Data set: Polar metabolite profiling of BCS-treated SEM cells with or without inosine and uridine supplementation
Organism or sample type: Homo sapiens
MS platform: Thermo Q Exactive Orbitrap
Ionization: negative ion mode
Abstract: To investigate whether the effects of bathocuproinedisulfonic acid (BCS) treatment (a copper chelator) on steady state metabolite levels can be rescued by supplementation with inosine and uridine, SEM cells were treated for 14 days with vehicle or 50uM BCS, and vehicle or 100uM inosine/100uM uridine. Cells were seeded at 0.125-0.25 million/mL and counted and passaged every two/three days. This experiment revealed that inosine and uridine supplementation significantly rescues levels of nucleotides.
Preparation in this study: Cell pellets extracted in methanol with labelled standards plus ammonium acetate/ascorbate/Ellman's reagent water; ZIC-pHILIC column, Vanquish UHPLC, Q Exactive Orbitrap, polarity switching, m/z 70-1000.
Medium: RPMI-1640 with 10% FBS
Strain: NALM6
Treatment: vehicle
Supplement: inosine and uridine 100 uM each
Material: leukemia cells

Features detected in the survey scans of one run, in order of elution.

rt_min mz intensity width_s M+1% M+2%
9.24 111.008 1.4e5 16 - -
9.24 279.072 1.3e5 22 - -
9.24 198.005 1.3e5 9 - -
9.24 566.114 1.1e5 9 - -
9.26 425.003 1.6e6 20 17 -
9.26 429.058 1.6e6 21 - -
9.26 227.961 8.3e5 20 - -
9.26 586.992 6.9e5 12 - -
9.26 291.083 6.8e5 16 - -
9.26 461.024 3.9e5 15 - -
9.26 396.970 3.7e5 10 - -
9.26 208.047 3.4e5 20 - -
9.26 409.014 3.3e5 18 - -
9.26 422.075 3.0e5 15 - -
9.26 281.028 2.8e5 28 - -
9.26 605.002 2.5e5 9 - -
9.26 583.060 2.3e5 22 - -
9.26 583.025 2.2e5 28 - -
9.26 636.046 1.7e5 5 - -
9.26 229.987 1.7e5 8 - -
9.26 343.017 1.2e5 20 - -
9.28 443.014 1.4e6 22 17 -
9.28 131.000 1.2e6 23 - -
9.28 393.037 7.5e5 24 - -
9.28 405.029 5.0e5 25 - -
9.28 412.051 4.3e5 18 - -
9.28 539.068 3.8e5 27 - -
9.28 559.097 3.8e5 20 - -
9.28 479.085 3.7e5 24 - -
9.28 129.060 2.4e5 8 - -
9.28 250.987 2.0e5 5 - -
9.28 618.034 2.0e5 20 - -
9.28 299.038 1.7e5 15 - -
9.28 460.078 1.2e5 9 - -
9.30 441.050 1.1e6 16 22 -
9.30 112.013 9.2e5 23 - -
9.30 343.028 4.1e5 20 - -
9.30 102.028 3.9e5 25 - -
9.30 361.039 3.3e5 14 - -
9.30 505.031 2.1e5 21 - -
9.30 584.124 2.1e5 13 - -
9.30 251.018 1.8e5 24 - -
9.30 118.024 1.8e5 33 - -
9.32 423.039 1.1e6 20 - -
9.32 502.980 5.1e5 18 - -
9.32 191.008 4.4e5 17 - -
9.32 635.042 4.2e5 17 - -
9.32 423.057 3.8e5 8 - -
9.32 430.061 2.6e5 22 - -
9.32 191.002 2.3e5 10 - -
9.32 426.938 1.8e5 14 - -
9.34 191.030 1.1e6 22 - -
9.34 152.982 1.0e6 35 - -
9.34 617.032 9.0e5 15 - -
9.34 147.037 7.9e5 14 - -
9.34 73.029 7.3e5 17 - -
9.34 131.025 6.7e5 24 - -
9.34 599.020 6.7e5 14 32 -
9.34 191.028 5.5e5 20 - -
9.34 601.071 4.5e5 20 - -
9.34 146.985 3.2e5 14 - -
9.34 209.041 3.2e5 9 - -
9.34 205.000 2.9e5 52 - -
9.34 619.083 2.7e5 13 - -
9.34 113.006 2.1e5 14 - -
9.34 393.981 1.9e5 45 - -
9.34 281.051 1.7e5 10 - -
9.34 421.039 1.7e5 17 - -
9.34 147.043 1.7e5 13 - -
9.34 394.041 1.3e5 10 - -
9.36 149.035 1.1e6 24 - -
9.36 110.026 9.8e5 185 - -
9.36 161.010 6.7e5 70 - -
9.36 520.990 6.1e5 18 - -
9.36 190.950 3.5e5 18 - -
9.36 191.039 2.4e5 6 - -
9.36 539.000 2.1e5 22 - -
9.36 653.052 2.0e5 18 - -
9.36 128.000 1.9e5 57 - -
9.36 194.028 1.8e5 16 - -
9.36 406.992 1.8e5 8 - -
9.36 487.020 1.7e5 33 - -
9.36 113.014 1.5e5 13 - -
9.36 288.988 1.2e5 12 - -
9.38 191.012 9.7e5 22 - -
9.38 129.016 6.4e5 18 - -
9.38 87.007 6.2e5 13 - -
9.38 191.093 3.7e5 13 - -
9.38 172.026 3.5e5 36 - -
9.38 147.080 3.3e5 13 - -
9.38 129.061 2.9e5 9 - -
9.38 251.041 2.3e5 24 - -
9.38 313.004 2.0e5 18 - -
9.38 263.041 1.9e5 32 - -
9.40 72.993 3.9e5 12 - -
9.40 202.073 2.7e5 25 - -
9.40 615.016 2.5e5 13 - -
9.40 129.040 2.2e5 42 - -
9.40 131.027 1.9e5 18 - -
9.40 439.035 1.8e5 14 - -
9.40 297.153 1.8e5 75 - -
9.40 202.036 1.7e5 41 - -
9.40 84.017 1.3e5 25 - -
9.40 359.062 1.3e5 13 - -
9.40 567.065 1.3e5 8 - -
9.42 372.003 4.5e5 22 - -
9.42 422.987 3.1e5 14 - -
9.42 128.981 3.1e5 22 - -
9.42 146.983 2.6e5 21 - -
9.42 116.037 2.4e5 46 - -
9.42 143.109 1.4e5 38 - -
9.42 397.043 1.4e5 21 - -
9.42 108.005 1.2e5 25 - -
9.44 417.052 1.4e6 14 21 -
9.44 440.998 9.9e5 15 21 -
9.44 518.975 2.7e5 12 - -
9.44 229.987 1.7e5 6 - -
9.44 440.073 1.6e5 6 - -
9.44 205.160 1.5e5 43 - -
9.44 168.014 1.2e5 9 - -
9.45 119.000 3.4e5 19 - -
9.45 368.008 3.0e5 20 - -
9.45 229.012 2.2e5 25 - -
9.45 304.982 2.0e5 16 - -
9.45 363.056 1.2e5 13 - -
9.47 415.036 1.4e6 12 14 -
9.47 399.042 1.4e6 16 16 -
9.47 233.011 5.6e5 19 - -
9.47 421.024 4.0e5 16 - -
9.47 114.021 2.5e5 21 - -
9.47 633.026 2.2e5 12 - -
9.47 410.959 1.3e5 41 - -
9.47 438.981 1.3e5 8 - -
9.47 456.993 1.1e5 8 - -
9.49 602.987 4.0e5 13 - -
9.49 504.009 3.6e5 17 - -
9.49 437.019 3.5e5 12 - -
9.49 366.068 2.0e5 34 - -
9.49 311.982 1.3e5 13 - -
9.49 382.063 1.2e5 7 - -
9.51 189.022 3.3e5 16 - -
9.51 76.012 3.2e5 17 - -
9.51 459.008 2.2e5 7 - -
9.51 294.083 1.8e5 35 - -
9.51 223.025 1.7e5 31 - -
9.51 149.029 1.1e5 10 - -
9.53 144.032 1.2e5 10 - -
9.53 147.020 9.3e4 8 - -
9.53 77.013 8.5e4 14 - -
9.53 261.109 8.3e4 5 - -
9.55 467.045 1.3e5 10 - -
9.55 136.005 1.0e5 8 - -
9.55 368.966 9.4e4 14 - -
9.57 398.131 2.8e5 22 - -
9.57 139.995 1.6e5 41 - -
9.57 232.015 1.6e5 20 - -
9.57 260.992 1.6e5 37 - -
9.57 151.005 1.0e5 13 - -
9.57 322.044 9.8e4 10 - -
9.57 146.985 9.5e4 12 - -
9.57 199.025 9.1e4 10 - -
9.59 453.993 8.8e5 15 18 -
9.59 307.007 2.3e5 13 - -
9.59 129.017 1.7e5 9 - -
9.59 451.051 1.6e5 27 - -
9.59 84.009 1.5e5 65 - -
9.59 182.994 1.3e5 10 - -
9.59 520.003 1.2e5 16 - -
9.59 469.061 1.2e5 15 - -
9.59 382.550 1.2e5 13 - -
9.59 96.009 9.8e4 12 - -
9.59 299.039 9.7e4 12 - -
9.61 103.004 1.2e6 15 - -
9.61 259.022 1.1e6 19 - -
9.61 100.040 7.4e5 49 - -
9.61 513.090 1.7e5 17 - -
9.61 197.997 1.1e5 24 - -
9.61 99.020 7.7e4 12 - -
9.63 333.059 1.5e6 13 12 -
9.63 71.014 1.0e6 6 - -
9.63 154.982 5.5e5 19 - -
9.63 279.036 2.6e5 30 - -
9.63 437.998 1.8e5 19 - -
9.63 297.883 1.3e5 31 - -
9.63 425.070 1.2e5 17 - -
9.63 436.081 1.1e5 15 - -
9.63 531.084 7.7e4 12 - -
9.65 201.005 1.3e6 23 12 -
9.65 422.003 2.0e5 16 - -
9.65 291.036 1.5e5 38 - -
9.65 641.945 1.4e5 19 - -
9.65 189.005 1.2e5 20 - -
9.65 395.083 1.2e5 39 - -
9.65 151.995 1.2e5 33 - -
9.65 205.036 1.1e5 25 - -
9.65 199.171 1.1e5 26 - -
9.65 313.004 1.0e5 14 - -
9.67 288.996 2.1e5 20 - -
9.67 456.009 1.8e5 12 - -
9.67 288.975 1.1e5 24 - -
9.67 111.021 9.3e4 12 - -
9.67 154.001 9.2e4 12 - -
9.69 142.016 1.2e5 31 - -
9.69 515.088 1.1e5 12 - -
9.69 121.042 1.0e5 19 - -
9.69 294.179 8.1e4 9 - -
9.69 383.063 6.8e4 10 - -
9.71 489.993 1.5e5 15 - -
9.71 549.090 8.5e4 7 - -
9.71 866.129 7.7e4 10 - -
9.72 366.998 2.1e5 12 - -
9.72 410.987 1.9e5 19 - -
9.72 365.007 1.0e5 9 - -
9.72 115.041 9.9e4 7 - -
9.72 390.048 8.4e4 10 - -
9.74 394.031 1.5e6 14 - -
9.74 71.014 9.8e5 9 - -
9.74 441.069 3.8e5 43 - -
9.74 200.975 3.2e5 16 - -
9.74 203.001 2.2e5 15 - -
9.74 359.025 1.3e5 22 - -
9.74 131.017 1.3e5 17 - -
9.74 102.020 1.1e5 13 - -
9.74 367.070 1.1e5 20 - -
9.74 423.983 1.0e5 9 - -
9.74 231.015 9.6e4 14 - -
9.74 132.032 9.5e4 19 - -
9.74 555.065 9.1e4 15 - -
9.76 363.002 1.5e6 13 - -
9.76 309.046 3.9e5 21 - -
9.76 335.976 2.5e5 24 - -
9.76 387.042 2.4e5 12 - -
9.76 364.041 1.5e5 39 - -
9.76 440.073 1.4e5 14 - -
9.76 509.059 1.3e5 22 - -
9.76 365.975 9.2e4 17 - -
9.78 332.031 1.7e6 12 - -
9.78 361.022 1.7e6 13 12 -
9.78 337.041 8.8e5 19 15 -
9.78 274.025 7.4e5 8 14 48
9.78 180.060 7.3e5 20 - -
9.78 259.984 5.5e5 5 - -
9.78 397.964 4.5e5 5 - -
9.78 316.036 4.3e5 12 - -
9.78 159.012 4.0e5 13 - -
9.78 369.031 3.8e5 15 - -
9.78 396.970 3.6e5 27 - -
9.78 579.963 3.6e5 34 - -
9.78 307.989 3.5e5 12 - -
9.78 229.987 2.2e5 13 - -
9.78 492.941 2.1e5 14 - -
9.78 304.036 2.0e5 16 - -
9.78 381.981 1.9e5 41 - -
9.78 198.987 1.9e5 15 - -
9.78 289.037 1.9e5 7 - -
9.78 382.052 1.8e5 36 - -
9.78 172.959 1.8e5 10 - -
9.78 394.991 1.8e5 21 - -
9.78 239.077 1.7e5 20 - -
9.78 201.022 1.6e5 24 - -
9.78 201.039 1.5e5 14 - -
9.78 407.063 1.4e5 29 - -
9.78 334.046 1.1e5 24 - -
9.78 235.027 9.0e4 8 - -
9.78 210.041 8.6e4 16 - -
9.78 137.029 7.2e4 12 - -
9.80 376.021 1.3e6 16 - -
9.80 317.032 1.2e6 12 13 -
9.80 305.032 7.0e5 14 17 -
9.80 360.026 3.4e5 14 - -
9.80 463.072 1.7e5 19 - -
9.80 133.005 1.0e5 9 - -
9.82 348.026 1.7e6 19 - -
9.82 318.015 1.0e6 10 - -
9.82 273.073 3.6e5 13 - -
9.82 362.005 3.4e5 13 - -
9.82 321.027 2.5e5 17 - -
9.82 379.965 2.3e5 28 - -
9.82 315.017 2.2e5 12 - -
9.82 247.027 1.9e5 12 - -
9.82 347.002 1.9e5 10 - -
9.82 308.992 1.8e5 12 - -
9.82 364.005 1.8e5 10 - -
9.82 236.988 1.7e5 13 - -
9.82 359.006 1.7e5 12 - -
9.82 279.072 1.5e5 21 - -
9.82 483.080 1.4e5 13 - -
9.82 437.074 1.2e5 30 - -
9.82 278.998 9.5e4 16 - -
9.82 133.058 8.7e4 6 - -
9.82 365.018 7.5e4 9 - -
9.84 578.960 1.3e6 31 - -
9.84 161.047 8.4e5 17 - -
9.84 131.036 3.2e5 17 - -
9.84 580.956 2.2e5 24 - -
9.84 132.974 1.7e5 14 - -
9.84 229.036 1.4e5 27 - -
9.84 261.042 1.3e5 9 - -
9.84 123.903 1.2e5 23 - -
9.84 221.067 1.1e5 10 - -
9.84 199.026 1.0e5 10 - -
9.84 222.041 9.5e4 17 - -
9.84 156.014 9.1e4 19 - -
9.86 88.988 6.0e5 15 - -
9.86 564.963 2.8e5 10 - -
9.86 277.037 2.4e5 16 - -
9.86 381.068 2.3e5 30 - -
9.86 345.058 2.3e5 13 - -
9.86 181.061 1.9e5 10 - -
9.86 465.069 1.7e5 24 - -
9.86 431.083 1.2e5 14 - -
9.86 197.978 1.1e5 13 - -
9.86 168.031 1.1e5 31 - -
9.86 163.022 8.6e4 8 - -
9.88 365.036 1.5e6 13 17 -
9.88 133.018 7.8e5 5 - -
9.88 303.036 6.7e5 15 - -
9.88 78.959 4.6e5 28 - -
9.88 133.022 2.8e5 14 - -
9.88 507.042 1.2e5 10 - -
9.88 343.008 1.1e5 7 - -
9.88 136.005 9.3e4 7 - -
9.88 143.073 7.8e4 10 - -
9.90 521.059 3.4e5 26 - -
9.90 461.057 2.8e5 16 33 51
9.90 373.022 2.4e5 12 - -
9.90 481.064 2.3e5 10 - -
9.90 187.026 1.5e5 26 - -
9.90 502.951 1.3e5 10 - -
9.90 421.042 1.2e5 10 - -
9.90 579.102 1.1e5 13 - -
9.90 405.068 7.4e4 13 - -
9.90 410.102 7.3e4 7 - -
9.92 323.062 1.4e6 36 14 -
9.92 321.046 1.1e6 14 17 -
9.92 389.017 6.6e5 10 - -
9.92 467.084 2.8e5 20 - -
9.92 409.032 2.5e5 14 - -
9.92 427.042 2.3e5 7 - -
9.92 259.046 1.9e5 36 - -
9.92 295.885 1.9e5 30 - -
9.92 388.021 1.6e5 13 - -
9.92 250.972 1.3e5 7 - -
9.92 195.031 1.1e5 10 - -
9.92 203.068 1.0e5 7 - -
9.92 404.028 1.0e5 9 - -
9.92 185.113 9.8e4 7 - -
9.92 139.024 9.5e4 12 - -
9.94 537.054 5.7e5 9 - -
9.94 480.982 3.7e5 17 - -
9.94 174.014 3.1e5 22 - -
9.94 319.031 2.2e5 12 - -
9.94 100.986 1.9e5 43 - -
9.94 257.030 1.8e5 15 - -
9.94 395.063 1.7e5 15 - -
9.94 171.989 7.6e4 9 - -
9.96 200.987 1.9e5 37 - -
9.96 168.014 1.2e5 20 - -
9.96 213.041 1.2e5 22 - -
9.96 377.072 1.0e5 22 - -
9.98 281.051 2.1e5 13 - -
9.98 185.010 1.8e5 31 - -
9.98 391.088 1.4e5 13 - -
10.00 310.988 3.1e5 58 - -
10.00 289.033 2.2e5 13 - -
10.00 365.084 1.8e5 7 - -
10.00 128.008 1.7e5 7 - -
10.00 144.032 1.2e5 21 - -
10.00 326.973 1.1e5 7 - -
10.02 217.036 8.6e5 14 - -
10.02 178.993 2.1e5 6 - -
10.02 73.029 1.9e5 6 - -
10.02 465.088 1.6e5 12 - -
10.02 248.973 1.5e5 35 - -
10.02 81.046 1.3e5 53 - -
10.04 426.031 8.0e5 9 - -
10.04 459.000 6.0e5 10 - -
10.04 273.025 4.2e5 16 - -
10.04 278.056 3.7e5 40 - -
10.04 249.062 2.6e5 14 - -
10.05 452.992 3.9e5 12 - -
10.05 101.005 2.7e5 22 - -
10.05 531.083 2.5e5 9 - -
10.05 406.043 1.5e5 39 - -
10.05 319.044 1.3e5 10 - -
10.07 423.046 1.3e6 21 - -
10.07 72.993 8.7e5 7 - -
10.07 207.025 8.3e5 16 - -
10.07 332.062 6.6e5 14 - -
10.07 207.024 5.7e5 20 - -
10.07 422.056 4.7e5 28 - -
10.07 422.050 3.6e5 20 - -
10.07 422.799 2.8e5 14 - -
10.07 477.068 2.3e5 19 - -
10.07 117.017 1.5e5 31 - -
10.09 228.997 1.3e6 48 - -
10.09 307.048 1.2e6 29 11 -
10.09 795.055 3.9e5 8 - -
10.09 290.008 2.9e5 17 - -
10.11 438.982 1.6e6 13 19 -
